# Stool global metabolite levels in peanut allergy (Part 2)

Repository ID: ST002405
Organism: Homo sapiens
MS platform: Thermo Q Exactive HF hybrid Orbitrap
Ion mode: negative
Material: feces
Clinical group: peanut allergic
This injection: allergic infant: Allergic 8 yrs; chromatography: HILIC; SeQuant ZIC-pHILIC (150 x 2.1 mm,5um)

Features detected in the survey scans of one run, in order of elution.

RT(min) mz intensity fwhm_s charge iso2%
7.17 176.0561 1.2e5 21 - -
7.17 122.0241 7.6e4 25 - -
7.17 335.1474 7.4e4 22 - -
7.17 230.0747 6.3e4 27 - -
7.17 290.1245 5.3e4 39 - -
7.19 140.9678 1.0e5 9 - -
7.19 157.0127 8.1e4 18 - -
7.19 416.1775 6.0e4 46 - -
7.19 216.0596 6.0e4 12 - -
7.19 172.0199 5.1e4 19 - -
7.19 208.0977 4.5e4 27 - -
7.19 316.1434 4.5e4 21 - -
7.19 154.0139 4.4e4 13 - -
7.21 211.7694 1.2e5 16 - -
7.21 89.0081 1.0e5 20 - -
7.21 92.0422 7.8e4 13 - -
7.21 318.6601 6.4e4 20 - -
7.21 193.1077 6.4e4 18 - -
7.21 174.0404 4.7e4 14 - -
7.24 172.0248 2.6e5 17 - -
7.24 117.0549 1.2e5 8 - -
7.24 101.0235 7.8e4 31 - -
7.24 129.0551 7.7e4 12 - -
7.24 127.0392 6.2e4 14 - -
7.24 291.0986 4.8e4 25 - -
7.26 90.0267 1.2e5 14 - -
7.26 637.3245 1.2e5 22 - -
7.26 151.0829 6.8e4 8 - -
7.26 253.1192 5.4e4 50 - -
7.28 301.1404 3.1e5 26 - -
7.28 151.0394 2.4e5 20 1 -
7.28 252.0989 7.4e4 26 - -
7.28 145.0500 7.1e4 31 - -
7.28 361.1139 7.0e4 29 - -
7.28 128.0527 6.2e4 12 - -
7.28 334.1408 5.4e4 28 - -
7.28 321.0826 4.6e4 17 - -
7.30 311.1248 2.0e5 25 1 -
7.30 318.1584 1.6e5 29 - -
7.30 150.0661 1.1e5 14 - -
7.30 153.0300 9.9e4 14 - -
7.30 121.0287 9.3e4 18 - -
7.30 197.0562 8.7e4 27 - -
7.30 116.0709 6.3e4 5 - -
7.30 230.0667 6.2e4 22 - -
7.30 123.9013 4.9e4 17 - -
7.30 135.0443 4.6e4 15 - -
7.33 91.0544 9.2e4 16 - -
7.33 209.0928 5.3e4 28 - -
7.35 635.3083 7.5e4 23 1 -
7.37 174.0767 1.5e5 43 - -
7.37 115.0393 5.8e4 11 - -
7.37 91.0237 5.4e4 15 - -
7.39 91.0547 5.9e4 9 - -
7.39 158.0456 5.8e4 23 - -
7.39 116.0706 5.8e4 14 - -
7.39 89.0085 4.9e4 35 - -
7.39 211.0974 4.6e4 14 - -
7.42 101.0233 7.0e4 38 - -
7.45 181.0555 1.2e5 19 - -
7.45 415.6765 1.1e5 28 - -
7.45 239.1398 6.3e4 18 - -
7.47 159.0295 9.6e4 23 - -
7.50 215.1397 7.8e4 21 - -
7.50 97.0284 7.6e4 18 - -
7.50 213.1128 5.5e4 25 - -
7.50 386.0940 5.1e4 12 - -
7.50 177.0222 5.1e4 12 - -
7.53 125.0348 2.4e5 32 - -
7.53 215.0822 1.8e5 19 - -
7.53 244.0324 1.8e5 14 - -
7.53 184.0612 1.6e5 27 - -
7.53 146.9653 1.3e5 14 - -
7.53 115.0392 7.7e4 21 - -
7.53 135.0443 7.7e4 22 - -
7.55 115.0755 2.4e5 33 - -
7.55 243.0482 1.2e5 11 - -
7.55 411.2388 8.4e4 17 - -
7.55 303.1086 7.0e4 28 - -
7.55 297.1343 5.2e4 13 - -
7.55 150.0555 4.9e4 17 - -
7.58 261.0839 2.4e5 13 - -
7.58 239.0670 2.2e5 14 - -
7.58 244.1303 1.5e5 28 - -
7.58 132.0907 1.3e5 16 - -
7.58 247.0571 1.2e5 11 - -
7.58 121.0287 1.2e5 25 - -
7.58 208.0974 1.1e5 19 - -
7.58 205.1153 1.0e5 28 - -
7.58 136.4072 9.9e4 18 3 -
7.58 161.0813 9.8e4 26 - -
7.58 298.0778 8.9e4 17 - -
7.58 477.1832 8.6e4 8 - -
7.58 205.0651 8.2e4 18 - -
7.58 309.1204 7.9e4 16 - -
7.58 314.1245 7.8e4 19 - -
7.58 174.0403 7.4e4 22 - -
7.58 242.1144 7.2e4 17 - -
7.58 226.1203 6.4e4 10 - -
7.58 474.1478 6.1e4 10 - -
7.58 220.0822 5.7e4 19 - -
7.58 368.0830 5.4e4 22 - -
7.58 234.0983 5.3e4 10 - -
7.58 268.0673 5.2e4 19 - -
7.58 183.1020 5.1e4 11 - -
7.58 259.1550 5.0e4 17 - -
7.58 301.1518 4.8e4 22 - -
7.58 324.1199 4.7e4 19 - -
7.58 453.2496 4.4e4 14 - -
7.60 308.1351 1.9e5 13 - -
7.60 142.0504 1.1e5 21 - -
7.60 281.0988 9.5e4 13 - -
7.60 267.0830 7.7e4 20 - -
7.60 291.0945 7.6e4 8 - -
7.60 204.0332 6.8e4 11 - -
7.60 239.1287 6.4e4 9 - -
7.60 87.0078 5.6e4 17 - -
7.60 357.2505 5.5e4 43 - -
7.60 248.0412 4.3e4 11 - -
7.63 119.0342 1.7e5 11 - -
7.63 196.0722 1.6e5 11 - -
7.63 122.5666 1.2e5 15 - -
7.63 142.0498 7.6e4 11 - -
7.63 220.0721 7.4e4 11 - -
7.63 220.0612 7.2e4 19 - -
7.63 243.0620 7.0e4 14 - -
7.63 279.0848 5.9e4 11 - -
7.63 184.1179 5.0e4 9 - -
7.63 292.1934 4.7e4 16 - -
7.66 115.0756 2.3e5 21 - -
7.66 157.0500 2.3e5 13 - -
7.66 192.0871 2.2e5 13 - -
7.66 340.0895 2.0e5 8 - -
7.66 337.0540 1.8e5 11 - -
7.66 337.1516 1.6e5 26 - -
7.66 202.1161 1.5e5 26 - -
7.66 143.1071 1.5e5 30 - -
7.66 274.1408 1.2e5 19 - -
7.66 271.0820 1.2e5 18 - -
7.66 585.2152 1.0e5 14 - -
7.66 179.0557 6.7e4 21 - -
7.66 244.0825 6.6e4 19 - -
7.66 354.1056 6.5e4 10 - -
7.66 130.4392 6.4e4 18 - -
7.66 160.0972 5.9e4 18 - -
7.66 303.1188 5.6e4 10 - -
7.66 140.0345 5.4e4 21 - -
7.66 285.1340 4.9e4 25 - -
7.66 261.1819 4.9e4 6 - -
7.66 167.0819 4.7e4 15 - -
7.66 186.0483 4.6e4 11 - -
7.66 188.0925 4.4e4 13 - -
7.69 272.0775 2.2e5 15 - -
7.69 127.0393 2.1e5 13 - -
7.69 160.0608 1.9e5 29 - -
7.69 213.0877 1.9e5 18 - -
7.69 287.1497 1.6e5 27 - -
7.69 116.0345 1.5e5 16 - -
7.69 225.0512 1.4e5 23 - -
7.69 128.0611 1.0e5 15 - -
7.69 131.0838 1.0e5 13 - -
7.69 122.0240 8.2e4 17 - -
7.69 384.1160 6.8e4 5 - -
7.69 292.0146 6.0e4 11 - -
7.69 281.2486 5.7e4 10 - -
7.69 129.0914 5.6e4 21 - -
7.69 243.0985 5.4e4 11 - -
7.69 305.1606 5.3e4 16 - -
7.69 155.0343 5.3e4 10 - -
7.69 227.0558 5.1e4 31 - -
7.69 186.0402 4.7e4 10 - -
7.71 133.0498 1.6e5 21 - -
7.71 150.0413 1.1e5 19 - -
7.71 257.0779 7.1e4 18 - -
7.71 150.0165 6.0e4 8 - -
7.71 228.1364 5.3e4 10 - -
7.71 263.0672 5.2e4 11 - -
7.71 216.0589 5.2e4 11 - -
7.71 159.0404 4.9e4 7 - -
7.74 204.0873 1.9e5 30 - -
7.74 209.1025 1.8e5 18 - -
7.74 157.1228 1.7e5 196 - -
7.74 217.0098 1.6e5 13 - -
7.74 499.1569 1.6e5 16 - -
7.74 311.0263 1.3e5 8 - -
7.74 191.0015 9.8e4 19 - -
7.74 135.0442 8.4e4 15 - -
7.74 131.0836 8.2e4 19 - -
7.74 391.1258 7.1e4 7 - -
7.74 198.0768 7.0e4 21 - -
7.74 206.1232 5.5e4 34 - -
7.74 199.1697 5.4e4 8 - -
7.77 155.0432 3.2e5 8 - -
7.77 119.0341 2.0e5 21 - -
7.77 128.0601 1.7e5 11 - -
7.77 192.0874 1.4e5 8 - -
7.77 266.0894 1.3e5 18 - -
7.77 241.0828 1.3e5 47 - -
7.77 202.0467 1.3e5 13 - -
7.77 100.5536 1.0e5 8 - -
7.77 227.0465 9.8e4 13 - -
7.77 156.0062 9.7e4 16 - -
7.77 111.0399 8.8e4 16 - -
7.77 171.1385 7.2e4 72 - -
7.77 117.0548 6.9e4 33 - -
7.77 392.0991 6.8e4 15 - -
7.77 238.1083 6.8e4 8 - -
7.77 116.0706 6.6e4 22 - -
7.77 361.1140 6.3e4 31 - -
7.77 295.0685 5.8e4 8 - -
7.79 335.0884 2.1e5 13 - -
7.79 230.0665 2.1e5 18 - -
7.79 139.0205 1.6e5 15 - -
7.79 95.0605 1.4e5 11 - -
7.79 143.0706 1.1e5 23 - -
7.79 112.0221 9.7e4 21 - -
7.79 230.1142 9.5e4 35 - -
7.79 96.9687 8.1e4 51 - -
7.79 225.0763 7.6e4 11 - -
7.79 190.0505 7.2e4 10 - -
7.79 129.0549 6.8e4 34 - -
7.79 142.0867 5.9e4 11 - -
7.79 97.0285 5.4e4 19 - -
7.79 147.0653 5.2e4 22 - -
7.79 223.0335 5.0e4 5 - -
7.79 361.1406 4.9e4 18 - -
7.82 144.9748 2.9e5 142 - -
7.82 163.0428 2.4e5 16 - -
7.82 413.0988 2.2e5 15 1 -
7.82 155.0446 1.9e5 16 - -
7.82 143.1071 1.7e5 54 - -
7.82 181.0249 1.2e5 15 - -
7.82 218.0668 1.0e5 24 - -
7.82 128.0089 1.0e5 6 - -
7.82 199.0719 7.6e4 21 - -
7.82 283.0934 6.6e4 10 - -
7.82 253.1302 5.6e4 19 - -
7.82 188.0348 5.5e4 11 - -
7.82 343.1032 5.4e4 11 - -
7.82 212.1231 4.9e4 23 - -
7.85 228.0276 3.1e5 18 1 -
7.85 166.0537 2.3e5 13 - -
7.85 160.0397 2.2e5 21 - -
7.85 283.0684 1.8e5 22 - -
7.85 270.0985 1.7e5 20 - -
7.85 139.0796 1.6e5 13 - -
7.85 103.0390 1.5e5 11 - -
7.85 346.1043 1.3e5 15 - -
7.85 221.0565 1.2e5 16 - -
7.85 121.0287 1.2e5 16 - -
7.85 287.1034 1.1e5 18 - -
7.85 253.0715 9.4e4 18 - -
7.85 90.9701 9.3e4 22 - -
7.85 161.0328 8.7e4 13 - -
7.85 127.0394 8.0e4 13 - -
7.85 412.1250 7.9e4 17 - -
7.85 180.0660 7.5e4 15 - -
7.85 140.0475 6.9e4 10 - -
7.85 157.0863 6.7e4 35 - -
7.85 206.7492 6.6e4 10 - -
7.85 205.3455 6.5e4 13 - -
7.85 176.0711 6.0e4 8 - -
7.85 215.0919 5.7e4 10 - -
7.85 223.0607 5.2e4 17 - -
7.85 184.0973 4.6e4 13 - -
7.88 297.1092 1.8e5 18 - -
7.88 269.0666 1.6e5 21 - -
7.88 165.0411 1.3e5 7 - -
7.88 249.0614 1.3e5 100 - -
7.88 201.0401 8.9e4 21 - -
7.88 269.1144 8.0e4 24 - -
7.88 186.0767 7.6e4 14 - -
7.88 114.9354 7.3e4 13 - -
7.88 398.1090 7.1e4 8 - -
7.88 129.0913 5.6e4 14 - -
7.88 152.0344 5.4e4 8 - -
7.88 242.0232 5.2e4 11 - -
7.88 254.0672 5.0e4 10 - -
7.88 313.1403 4.7e4 11 - -
7.88 117.0184 4.5e4 35 - -
7.88 119.0163 4.3e4 13 - -
7.90 115.0756 1.8e5 31 - -
7.90 185.0563 1.8e5 22 - -
7.90 409.1251 1.0e5 14 - -
7.90 237.0979 7.5e4 16 - -
7.90 113.0233 7.1e4 29 - -
7.90 150.0658 6.8e4 8 - -
7.90 150.4108 6.2e4 27 - -
7.90 171.0769 6.0e4 13 - -
7.90 149.0449 5.8e4 13 - -
7.90 162.0416 5.8e4 8 - -
7.90 196.0612 5.6e4 20 - -
7.90 307.0842 5.2e4 13 - -
7.90 123.9012 5.1e4 16 - -
7.90 156.0661 5.1e4 9 - -
7.93 93.0335 2.1e5 59 - -
7.93 215.1032 1.1e5 66 - -
7.93 103.0392 7.4e4 6 - -
7.93 143.0454 7.3e4 17 - -
7.93 151.0823 6.4e4 37 - -
7.93 259.1189 4.9e4 16 - -
7.93 211.0607 4.4e4 18 - -
7.93 379.0792 4.4e4 6 - -
7.96 225.1242 5.7e4 11 - -
7.96 245.1030 4.6e4 13 - -
7.96 188.0924 4.5e4 19 - -
7.96 291.0724 4.4e4 17 - -
7.98 165.0412 3.1e5 13 - -
7.98 128.0710 3.0e5 17 - -
7.98 172.0247 1.9e5 16 - -
7.98 277.0928 1.8e5 32 - -
7.98 99.0441 1.4e5 19 - -
7.98 126.0190 1.0e5 5 - -
7.98 204.0299 9.7e4 14 - -
7.98 136.0397 9.5e4 17 - -
7.98 165.0300 7.8e4 14 - -
7.98 131.0342 7.4e4 29 - -
7.98 204.0877 7.4e4 8 - -
7.98 171.0516 7.1e4 18 - -
7.98 114.0552 6.5e4 17 - -
7.98 122.0239 6.2e4 14 - -
7.98 192.0591 6.2e4 17 - -
7.98 154.0141 5.9e4 14 - -
7.98 279.0722 5.2e4 11 - -
7.98 255.0874 4.8e4 13 - -
8.01 187.0720 2.0e5 16 - -
8.01 157.0612 1.7e5 16 - -
8.01 132.0908 1.1e5 21 - -
8.01 147.0292 9.1e4 14 - -
8.01 179.0555 8.2e4 11 - -
8.01 139.0062 6.8e4 9 - -
8.01 246.0981 6.1e4 21 - -
8.01 271.1305 5.7e4 13 - -
8.01 87.0079 5.7e4 13 - -
8.01 262.0932 5.3e4 11 - -
8.01 130.0696 4.7e4 11 - -
8.01 242.1032 4.6e4 23 - -
8.01 313.1658 4.5e4 22 - -
8.01 96.9759 4.4e4 11 - -
8.01 130.1014 4.3e4 14 - -
8.03 91.0390 3.0e5 29 - -
8.03 152.0347 2.0e5 16 - -
8.03 219.0506 1.6e5 32 - -
8.03 229.1078 1.2e5 23 - -
8.03 231.0508 1.1e5 78 - -
8.03 351.0832 1.0e5 16 - -
8.03 234.0981 7.0e4 16 - -
8.03 171.0291 5.5e4 15 - -
8.03 217.0825 4.9e4 16 - -
8.03 98.0237 4.8e4 20 - -
8.03 403.1035 4.4e4 19 - -
8.03 228.0510 4.3e4 22 - -
8.06 126.0190 1.6e5 12 - -
8.06 117.5459 1.5e5 17 - -
8.06 238.0829 1.4e5 16 - -
8.06 249.0977 1.0e5 28 - -
8.06 129.7350 6.3e4 16 - -
8.06 344.1827 6.3e4 26 - -
8.06 130.4393 5.9e4 16 - -
8.06 192.0333 5.2e4 9 - -
8.06 124.0396 4.9e4 14 - -
8.06 117.0183 4.9e4 9 - -
8.06 251.1123 4.7e4 11 - -
8.09 264.0878 1.3e5 18 - -
8.09 202.0175 9.2e4 17 - -
8.09 197.0563 6.8e4 21 - -
8.09 303.1084 6.7e4 32 - -
8.09 131.5393 5.1e4 10 - -
8.11 203.0558 2.7e5 20 - -
8.11 229.1554 2.4e5 23 - -
8.11 289.1656 1.4e5 19 - -
8.11 146.0471 9.3e4 8 - -
8.11 139.0065 8.5e4 6 - -
8.11 214.0828 8.2e4 15 - -
8.11 190.0716 7.6e4 17 - -
8.11 80.0107 6.4e4 21 - -
8.11 222.0894 6.3e4 15 - -
8.11 288.1092 5.8e4 12 - -
8.11 204.0508 5.8e4 18 - -
8.11 248.0775 5.3e4 8 - -
8.11 244.1188 4.6e4 26 - -
8.14 189.0401 1.4e5 23 - -
8.14 295.1664 1.3e5 18 - -
8.14 185.0926 1.3e5 19 - -
8.14 94.0289 1.3e5 24 - -
8.14 144.0784 1.3e5 15 - -
8.14 243.1237 1.0e5 21 - -
8.14 121.0287 1.0e5 29 - -
8.14 131.0837 9.5e4 8 - -
8.14 193.0171 7.6e4 15 - -
8.14 255.1238 7.1e4 13 - -
8.14 135.0444 7.0e4 39 - -
8.14 165.0763 6.7e4 12 - -
8.14 276.0991 6.5e4 15 - -
8.14 260.1041 5.7e4 18 - -
8.14 95.9792 5.6e4 18 - -
8.14 74.9896 5.4e4 12 - -
8.14 130.0504 5.0e4 7 - -
8.14 122.4035 4.8e4 7 - -
8.17 138.0190 2.3e5 15 - -
